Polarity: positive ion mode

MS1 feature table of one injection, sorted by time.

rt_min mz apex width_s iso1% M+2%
16.92 678.676 3.2e1 4 - -
16.92 575.526 2.6e1 7 - -
16.92 532.468 2.5e1 7 - -
16.92 584.620 2.3e1 6 - -
16.92 507.458 1.8e1 4 - -
16.92 424.363 1.7e1 7 - -
16.92 705.678 1.1e1 4 - -
16.93 676.657 4.9e1 3 - -
16.93 577.550 3.5e1 8 - -
16.93 549.505 3.1e1 4 - -
16.93 523.486 2.8e1 7 - -
16.93 663.467 2.7e1 10 - -
16.93 527.527 1.8e1 7 - -
16.93 710.633 1.4e1 6 - -
16.94 632.597 5.2e1 5 - -
16.94 638.658 4.2e1 5 - -
16.94 593.579 4.1e1 12 - -
16.94 623.628 2.9e1 8 - -
16.94 642.584 2.9e1 4 - -
16.94 492.446 2.7e1 11 - -
16.94 702.677 2.7e1 5 61 -
16.94 653.672 2.5e1 6 - -
16.94 494.471 2.4e1 3 - -
16.94 613.529 2.0e1 4 - -
16.95 524.508 5.1e1 9 - -
16.95 526.536 3.3e1 4 - -
16.95 714.669 2.3e1 6 - -
16.95 355.278 2.1e1 5 - -
16.95 505.438 1.7e1 4 - -
16.95 731.578 1.2e1 5 - -
16.95 614.547 3.6e1 6 - -
16.95 586.523 3.5e1 7 - -
16.95 593.559 3.4e1 4 - -
16.95 560.518 3.4e1 5 - -
16.95 598.621 2.3e1 4 - -
16.95 515.421 1.4e1 9 - -
16.96 568.568 5.0e1 7 - -
16.96 607.593 4.0e1 8 - -
16.96 537.517 2.7e1 7 - -
16.96 561.517 2.6e1 5 - -
16.96 415.301 2.3e1 4 - -
16.96 273.166 2.1e1 4 - -
16.97 588.535 4.4e1 11 - -
16.97 637.636 4.0e1 11 - -
16.97 617.552 3.3e1 4 - -
16.97 522.492 3.2e1 5 - -
16.97 672.639 3.2e1 4 - -
16.97 487.354 3.1e1 3 - -
16.97 478.442 1.7e1 4 - -
16.98 525.509 2.2e1 4 - -
16.98 481.442 1.5e1 4 - -
17.00 593.442 2.7e1 5 - -
17.01 226.180 4.9e1 3 - -
17.01 624.645 4.4e1 5 - -
17.01 698.646 2.8e1 4 - -
17.01 374.310 1.7e1 3 - -
17.01 709.479 1.0e1 6 - -
17.01 146.978 3.5e1 7 - -
17.01 175.149 2.5e1 3 - -
17.01 541.431 1.2e1 4 - -
17.02 193.158 4.1e1 3 - -
17.02 547.488 3.4e1 4 - -
17.02 656.607 2.6e1 7 - -
17.02 584.603 2.4e1 5 - -
17.03 624.631 5.1e1 12 - -
17.03 487.365 4.3e1 6 - -
17.03 549.503 3.6e1 2 - -
17.03 716.667 3.5e1 4 - -
17.03 557.469 2.7e1 6 - -
17.03 438.382 2.2e1 7 - -
17.04 567.556 4.7e1 4 - -
17.04 563.518 3.9e1 13 - -
17.04 574.529 3.9e1 5 - -
17.04 589.537 3.4e1 10 - -
17.04 642.595 3.3e1 6 - -
17.04 575.527 3.1e1 4 - -
17.04 625.646 2.6e1 8 - -
17.04 691.522 2.3e1 7 - -
17.05 577.539 5.2e1 5 - -
17.05 524.517 5.1e1 5 - -
17.05 553.541 4.1e1 3 - -
17.05 591.554 3.8e1 6 - -
17.05 573.506 3.6e1 7 - -
17.05 443.334 3.5e1 5 - -
17.05 496.474 3.1e1 3 - -
17.05 217.101 3.1e1 4 - -
17.05 645.609 2.9e1 6 - -
17.05 583.604 2.3e1 6 - -
17.06 595.589 5.2e1 18 - -
17.06 658.623 4.8e1 5 66 -
17.06 401.293 4.2e1 6 - -
17.06 510.494 4.1e1 11 45 -
17.06 542.568 2.3e1 5 - -
17.06 612.648 2.1e1 4 - -
17.06 305.154 8.1e0 4 - -
17.06 688.656 5.1e1 7 - -
17.06 609.596 4.9e1 4 - -
17.06 522.500 4.3e1 4 - -
17.06 545.474 3.5e1 8 - -
17.06 559.484 3.5e1 3 - -
